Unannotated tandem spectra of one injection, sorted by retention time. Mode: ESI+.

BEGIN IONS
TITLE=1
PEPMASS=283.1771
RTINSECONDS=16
84.0795 14
88.1100 14
96.9456 11
102.9643 92
114.9561 100
162.9816 47
163.0184 56
171.0161 34
196.1349 22
198.1108 12
222.9962 20
223.0352 21
223.0715 12
227.0791 33
END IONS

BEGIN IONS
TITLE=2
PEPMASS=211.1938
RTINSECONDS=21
88.1094 100
105.0293 4
149.0526 8
169.0960 6
END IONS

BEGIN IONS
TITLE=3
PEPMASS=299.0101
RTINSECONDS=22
135.0030 100
217.0045 7
217.0809 17
299.0102 56
END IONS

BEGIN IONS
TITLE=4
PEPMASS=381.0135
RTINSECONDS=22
135.0029 75
217.0076 6
217.0806 17
299.0097 100
381.0110 22
END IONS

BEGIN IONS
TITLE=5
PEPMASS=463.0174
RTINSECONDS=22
135.0027 51
217.0066 5
217.0805 8
299.0089 100
299.0855 4
381.0890 7
463.0152 43
END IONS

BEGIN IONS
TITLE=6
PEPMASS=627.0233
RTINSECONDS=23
135.0033 32
186.9955 5
217.0068 6
217.0787 5
268.9966 17
299.0092 96
381.0893 12
433.0132 9
463.0131 54
463.1171 7
484.9385 4
545.0147 45
566.9996 5
627.0182 100
END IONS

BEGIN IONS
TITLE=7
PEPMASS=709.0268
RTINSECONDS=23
135.0022 8
269.0012 10
299.0108 68
299.0825 8
432.9982 6
463.0136 33
484.9989 6
515.0194 10
545.0227 68
566.9434 8
627.0261 9
648.9338 11
649.0573 6
709.0270 100
END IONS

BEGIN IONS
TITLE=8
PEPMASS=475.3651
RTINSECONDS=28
88.1131 35
89.1167 9
100.1132 6
376.2594 75
475.3633 100
END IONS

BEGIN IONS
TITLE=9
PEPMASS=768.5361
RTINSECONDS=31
376.2600 100
393.2866 78
751.5125 21
768.5379 23
END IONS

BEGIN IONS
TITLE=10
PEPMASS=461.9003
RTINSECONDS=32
74.0959 11
76.0781 17
105.0753 26
119.0882 50
120.0897 26
120.1075 26
135.0818 64
136.0851 20
282.1364 7
282.1482 14
376.2468 17
376.9466 25
416.2120 100
417.2099 52
END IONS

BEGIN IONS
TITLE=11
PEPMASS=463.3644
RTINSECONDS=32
88.1134 73
376.2597 15
463.3645 100
END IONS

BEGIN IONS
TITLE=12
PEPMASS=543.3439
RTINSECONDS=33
129.1057 9
140.1470 9
157.0931 4
157.1032 6
157.1700 100
409.1641 49
437.1934 57
485.1434 5
526.3601 7
543.3484 34
END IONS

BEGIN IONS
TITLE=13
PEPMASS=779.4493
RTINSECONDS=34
376.2585 100
393.1884 20
393.2869 49
END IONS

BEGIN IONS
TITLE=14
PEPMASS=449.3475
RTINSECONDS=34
74.0989 12
375.0687 1
376.2626 12
432.1971 1
449.3497 100
END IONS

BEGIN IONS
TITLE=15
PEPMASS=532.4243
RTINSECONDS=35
118.0865 5
140.1453 12
157.1323 4
157.1706 100
515.3695 5
532.4241 92
END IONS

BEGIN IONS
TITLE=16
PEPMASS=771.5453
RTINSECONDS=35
376.2600 46
377.2631 100
378.2667 92
379.2677 45
393.2873 22
394.2877 55
395.2921 51
396.2957 22
754.5149 25
771.5444 55
END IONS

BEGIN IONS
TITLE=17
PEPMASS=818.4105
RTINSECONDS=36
119.0867 10
281.1401 5
387.1814 26
404.2086 15
415.2134 100
432.2377 56
801.4261 11
END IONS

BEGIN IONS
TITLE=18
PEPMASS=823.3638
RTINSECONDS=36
409.1644 29
437.1942 100
823.3674 32
END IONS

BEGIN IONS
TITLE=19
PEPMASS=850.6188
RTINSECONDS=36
376.2606 16
475.3648 100
850.6141 12
END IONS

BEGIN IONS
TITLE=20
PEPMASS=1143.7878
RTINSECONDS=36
376.2607 60
393.2872 90
751.5107 28
768.5394 100
1143.7896 37
END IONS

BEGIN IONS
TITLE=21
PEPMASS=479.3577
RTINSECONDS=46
88.1133 23
308.1981 1
374.2439 1
392.2550 5
479.3604 100
END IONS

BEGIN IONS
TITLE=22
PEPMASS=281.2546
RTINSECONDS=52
84.0838 32
98.9754 83
100.9699 58
111.1219 42
113.0742 88
116.9209 32
150.0257 30
158.9972 62
160.0004 31
161.0042 41
198.0659 28
221.0575 29
222.1563 29
263.2350 100
END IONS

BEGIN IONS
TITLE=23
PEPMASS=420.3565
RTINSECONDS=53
85.0272 6
88.1131 30
281.0187 5
284.9748 5
313.0024 10
325.0399 21
355.0871 12
360.1727 6
367.3322 9
385.3527 6
403.1417 6
403.2806 7
403.3087 6
420.3585 100
END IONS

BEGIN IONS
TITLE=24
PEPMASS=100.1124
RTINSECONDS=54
53.0410 5
55.0574 93
83.0878 79
100.1138 100
END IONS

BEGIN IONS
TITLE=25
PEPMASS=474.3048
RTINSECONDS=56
88.1132 11
101.0608 3
111.0516 3
129.0545 6
141.0847 3
193.1234 4
211.1339 11
229.1429 11
329.2332 4
377.3322 4
439.2743 9
457.2786 67
474.3009 100
END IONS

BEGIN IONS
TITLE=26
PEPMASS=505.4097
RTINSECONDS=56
88.1133 20
89.0606 1
105.0713 5
133.0816 5
239.1488 2
240.1604 1
408.3409 15
418.3031 10
425.3506 3
425.3700 15
445.1703 1
445.2240 1
505.4102 100
END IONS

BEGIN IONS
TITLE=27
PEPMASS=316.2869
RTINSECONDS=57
263.2347 11
281.2457 100
299.2587 42
316.2854 15
END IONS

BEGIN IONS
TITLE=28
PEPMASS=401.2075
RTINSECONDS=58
59.0623 35
88.1124 100
89.1159 32
271.1523 10
296.9420 6
338.8814 4
340.9684 4
341.0843 18
383.3234 5
384.2903 11
401.2101 35
END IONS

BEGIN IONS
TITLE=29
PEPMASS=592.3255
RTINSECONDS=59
88.1115 25
100.1155 2
512.3963 16
512.4258 4
592.3243 100
END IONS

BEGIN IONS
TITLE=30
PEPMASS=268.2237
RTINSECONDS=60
59.0553 17
98.9828 30
106.9655 23
123.1194 18
136.0633 16
143.1612 20
149.0380 20
152.1106 41
158.1527 91
209.1672 47
240.2350 57
251.1261 31
251.1938 47
268.2227 100
END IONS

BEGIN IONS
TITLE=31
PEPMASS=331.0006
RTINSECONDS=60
91.0569 45
92.0593 35
98.9832 31
149.0242 94
150.0272 50
174.9941 8
176.9927 18
205.0871 18
206.0883 27
240.0736 8
252.9849 12
254.9938 11
314.1449 100
330.9981 27
END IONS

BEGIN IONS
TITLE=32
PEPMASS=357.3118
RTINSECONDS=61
59.0629 49
88.1136 15
102.1264 7
166.0921 5
176.9453 5
234.9095 4
236.8973 6
237.0057 7
256.9607 6
296.9491 9
340.1404 4
340.2081 8
340.2511 5
357.3101 100
END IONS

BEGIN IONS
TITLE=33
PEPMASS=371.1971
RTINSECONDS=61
59.0628 65
88.1120 5
102.1276 6
268.2635 100
371.1944 80
END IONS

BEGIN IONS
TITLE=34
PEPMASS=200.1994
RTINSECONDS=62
54.9893 9
98.9765 100
140.0015 20
159.0000 6
159.0337 12
200.2006 31
END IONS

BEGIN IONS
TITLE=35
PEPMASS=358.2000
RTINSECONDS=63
196.9156 7
256.9635 39
313.1478 6
341.0941 100
358.1984 19
END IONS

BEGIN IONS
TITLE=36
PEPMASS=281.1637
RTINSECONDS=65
57.0740 6
98.9750 4
100.9733 4
122.0302 4
123.0337 5
149.0230 55
150.0265 76
151.0288 100
206.0964 6
207.0909 11
281.1657 41
END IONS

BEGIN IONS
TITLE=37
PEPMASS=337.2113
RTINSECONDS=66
59.0628 100
84.0820 4
254.1524 6
276.9344 5
279.0945 9
337.2116 96
END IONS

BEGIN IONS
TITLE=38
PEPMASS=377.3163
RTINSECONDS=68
256.9646 100
261.0434 6
304.2276 14
317.0275 6
377.3147 57
END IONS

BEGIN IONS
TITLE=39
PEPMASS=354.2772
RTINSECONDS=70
88.1134 100
103.0759 9
123.0928 4
149.0181 6
175.0993 5
296.1972 4
319.2537 9
337.2280 24
337.2849 7
END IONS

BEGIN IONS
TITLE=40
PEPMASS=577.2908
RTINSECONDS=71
59.0627 9
278.2215 2
301.1439 2
455.2200 1
457.1871 2
480.3791 4
480.3981 5
497.4033 2
497.4277 6
517.2451 9
534.2368 7
560.3842 1
560.4025 4
577.2861 100
END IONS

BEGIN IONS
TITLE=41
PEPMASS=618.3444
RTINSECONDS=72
88.1140 8
100.1135 4
201.1167 4
228.1371 2
274.2798 3
328.1975 4
399.1772 2
455.3453 4
495.1359 5
519.2257 4
519.2361 3
601.2114 28
601.3315 4
618.3407 100
END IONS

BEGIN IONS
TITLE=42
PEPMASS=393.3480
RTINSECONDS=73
320.2560 6
376.2590 100
393.3466 35
END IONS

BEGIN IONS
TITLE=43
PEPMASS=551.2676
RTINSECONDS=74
59.0620 4
59.0675 3
119.0837 3
120.0882 2
385.0023 2
400.1757 2
413.3268 7
534.2402 8
534.2587 20
534.2962 2
551.2641 100
END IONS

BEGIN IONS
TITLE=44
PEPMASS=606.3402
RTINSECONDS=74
74.0999 19
88.1109 10
88.1200 11
104.1146 5
269.1444 11
367.1866 39
385.2857 7
503.1831 15
524.5359 5
546.2161 5
547.2111 40
606.3471 100
END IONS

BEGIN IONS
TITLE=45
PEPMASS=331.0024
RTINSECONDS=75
88.1145 15
91.0551 46
92.0566 17
98.9842 84
149.0224 92
150.0275 43
174.9900 18
176.9884 35
206.0875 24
252.9990 28
271.0851 18
296.2560 12
314.1456 97
331.0036 100
END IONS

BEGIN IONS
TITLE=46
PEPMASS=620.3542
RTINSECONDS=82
88.1119 12
132.1342 4
523.4150 24
523.4370 5
540.4489 100
603.4311 13
620.3621 59
END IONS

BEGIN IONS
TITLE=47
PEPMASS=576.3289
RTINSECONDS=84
88.1133 26
133.0896 3
283.1779 2
435.2531 3
435.3215 3
472.1252 2
479.3935 21
487.2055 4
496.4195 31
515.3661 3
533.2274 7
533.2451 3
559.3741 2
576.3304 100
END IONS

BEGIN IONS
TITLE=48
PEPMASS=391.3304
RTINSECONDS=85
149.0228 100
167.0332 12
279.1595 8
318.2433 16
391.3314 50
END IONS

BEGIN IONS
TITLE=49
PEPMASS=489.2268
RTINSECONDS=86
88.1146 3
105.0693 21
119.0443 3
119.0528 2
181.0460 5
211.0634 14
314.8456 3
369.1654 7
369.1863 4
426.3486 13
428.8805 6
429.1129 8
472.3288 10
489.2271 100
END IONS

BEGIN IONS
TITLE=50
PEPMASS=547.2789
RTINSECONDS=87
59.0642 10
133.0881 10
184.0707 11
247.2056 6
248.2057 6
291.2307 8
292.2360 10
336.2649 7
403.2286 11
404.2405 16
467.4068 6
529.3688 12
530.3765 100
547.2775 85
END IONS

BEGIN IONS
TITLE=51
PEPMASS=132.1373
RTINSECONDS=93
58.0696 13
73.0418 4
86.0985 84
90.0927 6
114.1014 4
114.1304 7
115.0902 6
115.1386 5
132.1401 100
END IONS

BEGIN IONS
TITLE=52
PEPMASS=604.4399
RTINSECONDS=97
89.0605 2
102.1298 3
133.0843 3
261.2204 3
305.2401 4
441.3294 2
447.2527 5
460.2509 3
463.3029 2
519.3188 8
546.3550 4
561.2812 2
587.4187 22
604.4391 100
END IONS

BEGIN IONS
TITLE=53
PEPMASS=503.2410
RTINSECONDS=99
88.1134 8
105.0711 12
119.0866 20
133.0603 7
249.1103 8
383.2445 7
406.3573 7
406.3798 6
423.3981 13
443.2674 12
459.1596 7
460.2611 12
486.3554 11
503.2408 100
END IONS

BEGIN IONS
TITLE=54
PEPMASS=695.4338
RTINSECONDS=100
184.0807 10
367.1914 100
380.1974 5
554.3420 6
575.1881 11
575.2947 7
580.5280 85
580.5897 11
592.1603 7
598.4985 4
635.2425 19
678.4268 10
695.4238 58
END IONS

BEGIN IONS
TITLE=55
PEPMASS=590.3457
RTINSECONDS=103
88.1138 24
437.3159 2
449.3317 2
470.1459 2
486.1440 2
492.2369 2
493.4044 4
510.4373 15
528.1165 2
530.1852 3
531.2545 2
546.1190 2
573.3924 2
590.3456 100
END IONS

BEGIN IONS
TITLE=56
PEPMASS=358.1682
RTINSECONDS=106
88.1129 5
152.0616 5
229.0461 5
256.9641 38
300.2939 7
313.1418 4
341.0930 100
358.1687 76
END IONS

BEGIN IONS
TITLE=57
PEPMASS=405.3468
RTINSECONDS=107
123.1187 4
266.2086 2
314.2454 2
332.2592 27
343.1966 5
344.2039 2
345.1992 15
388.1913 1
405.3467 100
END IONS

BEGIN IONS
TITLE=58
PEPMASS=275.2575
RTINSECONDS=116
88.1121 18
98.9755 22
113.9507 31
131.9588 9
135.9233 8
154.9346 6
154.9763 53
196.9433 7
214.9530 11
215.0315 10
256.9644 100
258.0767 6
258.2434 7
275.2585 8
END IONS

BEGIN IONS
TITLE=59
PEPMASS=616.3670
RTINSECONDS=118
100.1108 48
104.1045 32
451.2246 40
451.2439 33
517.2412 63
517.2619 64
532.3357 51
534.3443 38
557.1638 30
557.1888 59
571.2018 43
571.2205 53
598.4392 31
599.4651 100
END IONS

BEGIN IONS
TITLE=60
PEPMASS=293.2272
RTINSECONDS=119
84.0822 6
88.1138 5
89.0607 6
95.0869 5
102.1289 33
107.0755 5
153.1083 4
167.0782 6
209.1089 17
235.1423 9
237.1034 7
256.9630 20
276.2592 26
293.2257 100
END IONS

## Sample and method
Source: Mus musculus
Health: diabetic
Material: retina
Genotype: db/db
Enos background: +/+
Title: Metabolomics Workbench ST000672 - GNPS - Diabetic Microvascular Plasma/Tissue Comparison (part II)
Accession: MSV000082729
